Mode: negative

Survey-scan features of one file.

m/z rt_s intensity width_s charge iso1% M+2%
863.016 138 2.8e1 3 - - -
163.062 138 2.3e1 4 - - -
192.000 138 2.2e1 3 - - -
101.026 138 1.9e1 4 - - -
497.921 138 1.3e1 6 - - -
898.994 138 3.9e1 4 - - -
1251.051 138 3.8e1 5 1 112 -
176.003 138 3.1e1 6 - - -
1167.082 138 2.6e1 2 - - -
418.059 138 2.0e1 4 - - -
566.080 138 2.0e1 4 - - -
939.119 138 1.4e1 4 - - -
786.036 139 3.3e1 3 - - -
840.019 139 2.4e1 5 - - -
179.885 139 1.8e1 3 - - -
377.051 139 1.6e1 5 - - -
243.014 139 1.5e1 4 - - -
168.889 139 1.2e1 4 - - -
870.974 139 9.2e0 2 - - -
522.921 139 2.9e1 6 - - -
345.004 140 2.1e1 6 - - -
805.019 140 1.4e1 2 - - -
442.007 140 3.4e1 3 - - -
494.093 140 2.9e1 4 - - -
184.868 140 1.3e1 5 - - -
389.037 140 6.1e0 3 - - -
414.018 141 2.9e1 3 - - -
1069.250 141 2.3e1 3 - - -
161.045 142 1.2e1 6 - - -
134.988 142 7.1e0 2 - - -
102.952 143 1.4e1 5 - - -
116.931 144 1.8e1 10 - - -
173.875 144 4.1e0 5 - - -
150.033 145 2.1e1 3 - - -
397.011 147 2.9e1 3 - - -
605.075 147 1.5e1 3 - - -
409.078 147 1.0e1 3 - - -
441.006 147 4.1e1 2 - - -
492.987 147 2.4e1 4 - - -
249.100 147 1.2e1 3 - - -
510.977 148 6.1e0 4 - - -
161.048 148 3.4e1 5 - - -
389.041 149 3.0e0 4 - - -
162.986 151 6.1e0 5 - - -
118.994 151 5.0e0 5 - - -
466.053 152 4.1e1 4 - - -
546.930 153 3.0e0 4 - - -
504.093 154 2.0e1 3 - - -
338.098 154 2.4e1 3 - - -
464.066 155 1.7e1 4 - - -
159.894 155 8.1e0 5 - - -
534.096 155 2.3e1 3 - - -
478.031 156 2.3e1 4 - - -
134.990 156 6.6e0 6 - - -
373.050 157 2.5e1 6 - - -
390.048 157 4.1e0 6 - - -
148.904 157 3.0e0 6 - - -
402.058 158 7.0e0 3 - - -
160.894 158 6.1e0 2 - - -
162.982 158 7.1e0 7 - - -
114.059 159 2.5e1 3 - - -
156.067 159 1.6e1 4 - - -
395.020 159 5.1e0 3 - - -
134.986 161 9.1e0 5 - - -
152.902 161 9.0e0 5 - - -
113.023 161 3.0e0 3 - - -
115.916 161 5.1e0 5 - - -
421.133 162 2.2e1 3 - - -
183.018 162 1.8e1 6 - - -
162.897 162 7.1e0 4 - - -
112.985 163 5.1e0 3 - - -
640.151 163 4.1e0 5 - - -
218.873 164 6.1e0 3 - - -
160.905 164 3.0e0 3 - - -
357.094 165 3.0e0 5 - - -
279.954 166 2.0e1 4 - - -
152.900 166 9.1e0 7 - - -
385.045 167 1.3e1 3 - - -
175.062 167 3.0e0 3 - - -
223.923 167 2.0e0 5 - - -
388.029 168 1.6e1 3 - - -
724.229 168 4.1e0 2 - - -
355.096 168 4.1e0 3 - - -
115.923 168 5.2e0 6 - - -
101.943 168 5.1e0 7 - - -
714.960 168 2.0e0 3 - - -
116.930 169 2.1e1 4 - - -
102.951 169 2.0e1 23 - - -
217.866 169 3.0e0 5 - - -
178.983 170 9.1e0 5 - - -
117.932 170 4.1e0 4 - - -
451.049 170 1.6e1 4 - - -
511.927 171 3.0e0 5 - - -
183.018 172 1.5e1 10 - - -
520.065 172 2.8e1 4 - - -
229.015 172 4.1e0 4 - - -
168.893 172 4.1e0 3 - - -
103.922 173 1.2e1 4 - - -
566.065 173 7.5e0 4 - - -
361.161 174 4.1e0 2 - - -
